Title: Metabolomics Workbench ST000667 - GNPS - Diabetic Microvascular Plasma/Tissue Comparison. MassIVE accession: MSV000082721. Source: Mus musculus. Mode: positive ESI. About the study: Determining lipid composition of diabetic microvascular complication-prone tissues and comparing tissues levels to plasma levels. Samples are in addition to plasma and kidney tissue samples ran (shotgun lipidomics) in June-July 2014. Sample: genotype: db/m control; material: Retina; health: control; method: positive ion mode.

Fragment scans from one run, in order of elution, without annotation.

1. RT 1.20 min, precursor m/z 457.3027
# large (above 25% of base peak)
59.0623, 457.3051
# medium (5-25%)
232.9835, 256.9590, 314.9910, 337.2038, 392.9831, 396.9660, 396.9979
# small (below 5%)
195.0341, 216.9533, 250.9807, 292.9096, 294.9662, 399.2582

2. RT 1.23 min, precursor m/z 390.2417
# large (above 25% of base peak)
116.9681, 195.0333, 196.0374, 306.1795, 372.0580, 390.2397
# medium (5-25%)
88.0782, 117.9704, 184.0687, 195.0466, 222.1227, 329.9583, 355.0740, 373.2110
# small (below 5%)
85.0692, 152.9821, 152.9944, 230.1544, 329.9937

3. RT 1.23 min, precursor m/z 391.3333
# large (above 25% of base peak)
318.2449, 391.3285
# medium (5-25%)
123.1160, 149.0234, 167.0335, 252.1956, 374.2360
# small (below 5%)
59.0645, 71.0848, 81.0700, 84.0821, 88.0768, 195.0283, 196.0457, 197.0425, 223.1261, 290.2422, 304.8503, 307.1853, 330.9597, 331.2195, 356.2917

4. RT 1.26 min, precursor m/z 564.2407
# large (above 25% of base peak)
503.1816, 521.1976, 564.2490
# medium (5-25%)
119.0850, 133.0623, 367.1927, 413.1837, 413.2165, 503.2224
# small (below 5%)
136.9259, 179.9835, 187.1219

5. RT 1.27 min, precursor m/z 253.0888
# large (above 25% of base peak)
59.0634, 116.9679, 195.0368
# medium (5-25%)
134.9794, 253.0911
# small (below 5%)
88.9364, 152.9907

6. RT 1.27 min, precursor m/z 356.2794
# large (above 25% of base peak)
227.1265, 356.2745
# medium (5-25%)
89.0624, 121.0642, 139.0776, 165.0900, 276.2826, 321.2473, 339.2613, 339.2802
# small (below 5%)
57.0702, 59.0664, 133.0900, 151.1097, 321.2580, 321.2790

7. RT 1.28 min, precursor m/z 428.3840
# large (above 25% of base peak)
59.0636, 428.3887
# medium (5-25%)
59.0723, 307.9719, 387.1764

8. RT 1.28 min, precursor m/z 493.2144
# large (above 25% of base peak)
363.1690, 493.2128
# medium (5-25%)
308.1135, 364.1821, 375.1140, 375.1263, 375.1431, 375.1613, 415.1627, 415.1771, 476.3092
# small (below 5%)
83.0506, 119.0827, 195.0324, 238.9970, 251.0493, 307.1081

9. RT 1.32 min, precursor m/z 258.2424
# large (above 25% of base peak)
217.0155, 230.2469, 240.2298, 258.2409
# medium (5-25%)
98.9762, 157.0151, 212.2359, 241.2203
# small (below 5%)
57.0733, 58.0660, 91.0593, 121.0994, 165.1377, 195.1042, 223.0579, 223.1661, 225.0634

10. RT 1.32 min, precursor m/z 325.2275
# large (above 25% of base peak)
176.1060, 325.2285
# medium (5-25%)
123.1112, 133.0901, 208.1673, 307.2611
# small (below 5%)
81.0684, 148.1111, 180.1852, 223.0459, 226.1822, 282.1140

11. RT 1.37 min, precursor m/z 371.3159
# large (above 25% of base peak)
59.0635, 116.9679, 129.0550, 195.0340, 328.9998
# medium (5-25%)
88.9390, 128.9667, 147.0685, 232.9862, 250.9923, 266.9945, 293.0002, 310.9830, 310.9942, 311.0158, 329.0195, 335.3113, 355.0750
# small (below 5%)
57.0706, 57.0759, 93.0707, 215.0823

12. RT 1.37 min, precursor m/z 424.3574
# large (above 25% of base peak)
89.0636, 133.0852, 149.0230, 230.2499, 239.1463, 239.1646, 279.1573, 407.3352
# medium (5-25%)
59.0609, 195.1217

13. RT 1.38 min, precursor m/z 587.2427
# large (above 25% of base peak)
587.2430
# medium (5-25%)
59.0627
# small (below 5%)
184.0775, 185.0780, 526.3260, 531.1956

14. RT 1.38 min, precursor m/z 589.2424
# large (above 25% of base peak)
589.2371
# medium (5-25%)
59.0620, 201.0428, 213.9629, 395.0785
# small (below 5%)
195.0399, 422.9466

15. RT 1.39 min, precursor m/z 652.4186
# large (above 25% of base peak)
184.0722, 592.2396, 652.4163
# medium (5-25%)
367.1942, 564.2346
# small (below 5%)
86.0959, 184.0924, 247.2052

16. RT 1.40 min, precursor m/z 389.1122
# large (above 25% of base peak)
116.9683, 195.0365
# medium (5-25%)
371.0577
# small (below 5%)
134.9804, 152.9881, 207.0330, 223.0659, 281.0514, 297.0851, 329.0116

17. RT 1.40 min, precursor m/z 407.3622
# large (above 25% of base peak)
224.0632, 298.0802, 407.3636
# medium (5-25%)
123.1178, 149.0439, 167.0553, 207.0326, 208.0314, 223.0612, 225.0401, 226.0455, 276.9404, 282.0537, 334.2694, 347.2360, 372.1010, 390.1101
# small (below 5%)
268.2233, 281.0417, 297.0812, 344.9675, 365.0123

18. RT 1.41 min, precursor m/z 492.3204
# large (above 25% of base peak)
251.0455, 307.1129, 363.1761, 419.2286, 419.2448, 475.2990
# medium (5-25%)
397.1739, 419.2636, 492.3183
# small (below 5%)
59.0656, 475.3336

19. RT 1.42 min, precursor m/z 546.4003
# large (above 25% of base peak)
529.3720, 546.3984
# medium (5-25%)
184.0731, 291.2314, 403.2314, 411.1116, 529.1889
# small (below 5%)
89.0615, 121.0646, 133.0862, 147.0797, 165.0898, 177.1103, 247.2057, 289.1484, 335.2596, 407.1860, 409.2047, 451.1399, 528.3375, 529.2432, 529.2698

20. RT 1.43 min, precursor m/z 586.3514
# large (above 25% of base peak)
184.0730, 586.3470
# medium (5-25%)
569.4193
# small (below 5%)
86.0962, 124.9998, 133.0821, 195.0301, 319.2514, 377.8762, 391.3284, 392.3151, 392.3384, 473.0977, 482.1781

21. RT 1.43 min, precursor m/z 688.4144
# large (above 25% of base peak)
688.4141
# medium (5-25%)
505.3437, 629.3376, 653.3054
# small (below 5%)
357.0801, 411.3044, 483.3762, 503.3034, 546.4214, 568.2219, 597.2285, 628.2059, 629.2754, 631.7047, 653.2823, 671.2792, 671.3060, 671.3199, 686.2155

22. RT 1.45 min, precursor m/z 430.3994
# large (above 25% of base peak)
59.0633, 413.2308
# medium (5-25%)
310.1675

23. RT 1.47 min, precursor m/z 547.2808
# large (above 25% of base peak)
547.2772
# medium (5-25%)
59.0623, 184.0715, 530.3776
# small (below 5%)
119.0865, 121.0645, 133.0811, 165.0872, 217.0200, 247.2042, 291.2291, 292.2455, 383.1483, 401.1476, 404.2222, 427.0086, 442.0368, 443.1785, 445.0299, 511.0991, 529.3787, 530.2109

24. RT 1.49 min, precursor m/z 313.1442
# large (above 25% of base peak)
91.0562, 149.0226, 205.0871, 313.1465
# medium (5-25%)
59.0671, 65.0382, 296.2248
# small (below 5%)
118.0892

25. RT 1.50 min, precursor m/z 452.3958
# large (above 25% of base peak)
239.1493, 400.9918, 435.3597, 452.3909
# medium (5-25%)
89.0609, 133.0843, 166.0241, 195.0342, 195.1181, 258.2770, 307.1587, 350.1989, 417.3364
# small (below 5%)
435.2649

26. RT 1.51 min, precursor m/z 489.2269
# large (above 25% of base peak)
105.0688, 195.0386, 237.0791, 382.9006, 391.3403, 489.2276
# medium (5-25%)
59.0689, 119.0527, 211.0655, 249.1175, 295.1328, 392.3454
# small (below 5%)
306.9410, 428.9866

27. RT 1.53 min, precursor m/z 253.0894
# large (above 25% of base peak)
59.0627, 116.9677, 195.0354
# medium (5-25%)
134.9776, 253.0899
# small (below 5%)
88.9371, 114.9522, 152.9891

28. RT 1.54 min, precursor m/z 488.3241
# large (above 25% of base peak)
391.3400, 408.3654, 488.3192
# medium (5-25%)
89.0625, 133.0852, 195.1163

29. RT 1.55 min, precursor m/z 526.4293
# large (above 25% of base peak)
327.1996, 385.2702, 526.4272
# medium (5-25%)
89.0597, 133.0888, 177.1075, 332.2134, 405.9471, 429.2905, 508.2777, 509.3989
# small (below 5%)
121.1023, 227.2035, 429.3153

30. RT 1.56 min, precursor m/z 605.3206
# large (above 25% of base peak)
605.3235
# medium (5-25%)
59.0627, 217.0185, 411.0433, 442.3318, 588.1759
# small (below 5%)
207.1050, 263.1686, 292.9350, 319.1495, 331.1493, 399.0963, 425.1526, 482.9073, 544.9551, 545.2072

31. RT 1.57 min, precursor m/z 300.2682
# large (above 25% of base peak)
300.2703
# medium (5-25%)
58.0674, 114.9615, 130.9339, 179.9702, 187.0072, 247.2412, 259.0588, 265.1861, 265.2000, 283.1796, 283.2701
# small (below 5%)
57.0756, 58.0758, 89.0597, 91.0570, 109.1040, 124.1099, 131.9353, 180.1709, 219.0632

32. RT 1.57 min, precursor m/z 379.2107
# large (above 25% of base peak)
172.9495, 214.9552, 256.9680
# medium (5-25%)
98.9790, 149.0243, 154.9360, 184.9898, 187.1614, 196.9378, 217.0170, 232.9655, 256.8944, 257.0021, 258.9414, 258.9645, 272.9261, 274.9803, 275.0114, 276.9500, 296.9442, 298.9501, 318.9932

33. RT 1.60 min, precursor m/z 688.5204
# large (above 25% of base peak)
688.5145
# medium (5-25%)
653.3048, 671.3074, 671.4899
# small (below 5%)
89.0591, 177.1113, 221.1371, 300.2655, 411.3096, 503.3043, 584.1953, 591.4390, 628.1717, 653.2823

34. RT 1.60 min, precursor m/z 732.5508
# large (above 25% of base peak)
732.5447
# medium (5-25%)
715.5220
# small (below 5%)
89.0611, 133.0834, 177.1153, 184.0718, 184.0839, 213.2246, 221.1382, 353.2132, 496.3256, 502.1721, 632.6561, 672.1567, 696.2715, 715.5012

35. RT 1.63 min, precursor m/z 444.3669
# large (above 25% of base peak)
444.3695
# medium (5-25%)
217.0200, 250.1810, 427.3065
# small (below 5%)
59.0637, 85.0287, 95.0872, 145.0478, 283.2887

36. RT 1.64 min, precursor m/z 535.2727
# large (above 25% of base peak)
476.2280, 535.2758
# medium (5-25%)
59.0627, 116.9671, 195.0315, 256.9602, 414.9647, 473.1513, 475.2898
# small (below 5%)
104.1087, 104.1148, 206.9713

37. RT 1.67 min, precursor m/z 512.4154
# large (above 25% of base peak)
327.2037, 495.3875, 512.4113
# medium (5-25%)
89.0607, 133.0864, 177.1102, 452.1758
# small (below 5%)
213.2156, 239.1441, 257.2418, 309.1814, 327.2885, 372.1932, 393.2046, 408.1826, 453.1934, 454.2831

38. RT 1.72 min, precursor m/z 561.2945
# large (above 25% of base peak)
561.2943
# medium (5-25%)
59.0628, 367.1978
# small (below 5%)
232.9850, 233.0183, 259.0582, 306.2551, 404.2371, 420.9810, 435.8316, 440.9763, 459.1342, 501.1149, 501.1436, 544.3949

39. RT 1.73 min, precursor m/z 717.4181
# large (above 25% of base peak)
717.4136
# medium (5-25%)
389.1876, 523.3642, 655.0878, 655.1836, 673.1837, 673.2488
# small (below 5%)
104.1034, 262.0779, 522.3575, 523.3423, 593.1016

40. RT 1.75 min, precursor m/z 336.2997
# large (above 25% of base peak)
59.0630, 319.1953
# medium (5-25%)
275.9846, 319.2356, 319.2886, 319.3009, 322.6819
# small (below 5%)
95.0860

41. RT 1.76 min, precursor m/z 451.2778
# large (above 25% of base peak)
407.1874
# medium (5-25%)
59.0625, 214.9554, 299.0981, 330.9212, 354.9505, 391.0110
# small (below 5%)
59.0690, 111.0430, 407.1555

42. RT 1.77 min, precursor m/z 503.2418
# large (above 25% of base peak)
119.0883, 503.2381
# medium (5-25%)
89.0578, 105.0725, 119.0527, 133.0654, 133.0937, 422.3958
# small (below 5%)
116.9738, 338.9643, 367.1909, 398.9586

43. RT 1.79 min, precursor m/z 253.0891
# large (above 25% of base peak)
59.0633, 116.9681, 195.0362
# medium (5-25%)
134.9787, 253.0906
# small (below 5%)
88.9368, 114.9524, 152.9908

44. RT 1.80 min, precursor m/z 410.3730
# large (above 25% of base peak)
149.0221, 410.3742
# medium (5-25%)
59.0644, 71.0871, 113.1316, 115.0749, 167.0329, 195.0344, 279.1532, 374.3046, 375.2448, 393.2237, 393.3028
# small (below 5%)
135.0115, 261.1454, 261.1588, 393.2437

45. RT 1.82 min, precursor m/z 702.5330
# large (above 25% of base peak)
702.5312
# medium (5-25%)
133.0850, 177.1099, 642.3054
# small (below 5%)
89.0612, 195.0323, 425.3191, 483.3552, 503.2957, 503.3141, 503.3251, 536.1984, 539.2043, 599.2230, 619.2375, 640.1254, 640.1862, 642.1962, 642.3770, 667.4303, 685.4766, 685.5121

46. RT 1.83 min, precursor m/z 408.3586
# large (above 25% of base peak)
59.0636, 149.0228, 195.1180, 214.2549, 408.3630
# medium (5-25%)
133.0806, 195.0341, 300.2975, 348.1791, 391.2912, 391.3387

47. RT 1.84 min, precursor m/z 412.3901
# large (above 25% of base peak)
59.0632, 217.0135, 218.0215, 412.3931
# medium (5-25%)
250.9999, 293.0018, 352.0419, 395.2304
# small (below 5%)
150.0281, 232.9805

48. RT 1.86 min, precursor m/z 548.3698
# large (above 25% of base peak)
184.0733, 195.0363, 489.2361, 548.3674
# medium (5-25%)
162.9534, 468.4157, 530.3573
# small (below 5%)
116.9691, 125.0035, 129.0615, 344.2029, 384.1867, 407.3148, 428.0136, 449.3761, 463.1287, 466.3964, 492.3033, 504.1668, 530.3715, 531.3632

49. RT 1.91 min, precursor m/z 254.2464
# large (above 25% of base peak)
59.0632, 116.9678, 117.9732, 195.0364, 196.0394, 254.2472
# medium (5-25%)
60.0668, 100.0791, 134.9779, 135.9797, 163.0758
# small (below 5%)
59.0853, 60.0594, 88.9382, 110.9428, 114.9548, 118.9874, 237.1700

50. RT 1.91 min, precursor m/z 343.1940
# large (above 25% of base peak)
343.1938
# medium (5-25%)
205.0512, 238.0489, 238.9884, 239.0096, 300.9867
# small (below 5%)
62.9829, 105.0358, 282.9542, 282.9696

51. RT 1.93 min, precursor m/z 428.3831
# large (above 25% of base peak)
59.0629, 428.3829
# medium (5-25%)
309.2810, 411.3145
# small (below 5%)
165.0927, 271.1463, 271.1630, 307.9645, 307.9843, 411.2853

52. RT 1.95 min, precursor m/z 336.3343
# large (above 25% of base peak)
319.2910
# medium (5-25%)
59.0643, 89.0610, 109.0937, 151.0972, 301.2850
# small (below 5%)
55.0580, 57.0738, 67.0567, 71.0922, 83.0852, 95.0869, 97.1022, 116.9677, 119.0851, 121.0993, 133.1030, 135.1159, 137.0928, 147.1167, 149.1341, 318.3278

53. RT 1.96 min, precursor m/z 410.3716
# large (above 25% of base peak)
59.0617, 149.0224, 393.2236, 410.3755
# medium (5-25%)
59.0715, 113.1344, 167.0340, 239.1453, 261.1444, 279.1588, 374.3056, 375.2502, 393.2648, 393.3110
# small (below 5%)
57.0719, 374.3269

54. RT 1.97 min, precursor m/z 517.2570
# large (above 25% of base peak)
119.0878, 458.2860, 458.3025, 517.2583
# medium (5-25%)
59.0651, 133.0628, 457.2856

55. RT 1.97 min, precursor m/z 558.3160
# large (above 25% of base peak)
417.2999, 558.3213
# medium (5-25%)
195.0412, 473.2643, 540.3181
# small (below 5%)
104.1051, 209.0241, 224.1952

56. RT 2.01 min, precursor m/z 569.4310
# large (above 25% of base peak)
511.3583
# medium (5-25%)
184.0732, 493.3478, 510.3535
# small (below 5%)
104.1077, 185.0764

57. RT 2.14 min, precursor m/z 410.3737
# large (above 25% of base peak)
59.0627, 410.3730
# medium (5-25%)
149.0232
# small (below 5%)
352.3237, 375.2502, 393.2255

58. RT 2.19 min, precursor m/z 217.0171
# large (above 25% of base peak)
217.0181
# medium (5-25%)
98.9764
# small (below 5%)
55.0599, 111.0445, 158.0127

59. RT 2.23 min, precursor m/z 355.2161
# large (above 25% of base peak)
295.1942, 313.2052
# medium (5-25%)
355.2168
# small (below 5%)
331.2156

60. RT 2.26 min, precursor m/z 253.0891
# large (above 25% of base peak)
59.0628, 116.9678, 195.0360
# medium (5-25%)
134.9783, 253.0886
# small (below 5%)
88.9368, 114.9531

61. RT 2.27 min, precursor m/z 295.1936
# large (above 25% of base peak)
295.1953
# medium (5-25%)
116.9682, 195.0360, 237.0821
# small (below 5%)
56.9670, 71.9524, 72.9625, 134.9841, 157.0556, 278.1859

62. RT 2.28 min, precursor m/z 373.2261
# large (above 25% of base peak)
295.1959, 313.2057
# medium (5-25%)
331.2204, 355.2139, 355.2377, 356.1176, 373.2216
# small (below 5%)
59.0650, 313.2315, 313.3023, 315.1736, 332.2807, 350.2095

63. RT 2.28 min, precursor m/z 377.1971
# large (above 25% of base peak)
377.1997
# medium (5-25%)
256.9639, 274.9774, 295.1917, 313.2014, 317.1836
# small (below 5%)
81.0703, 98.9810, 123.1182, 195.0343, 299.1725, 304.8947, 316.1905, 321.0297, 322.9146, 340.7647
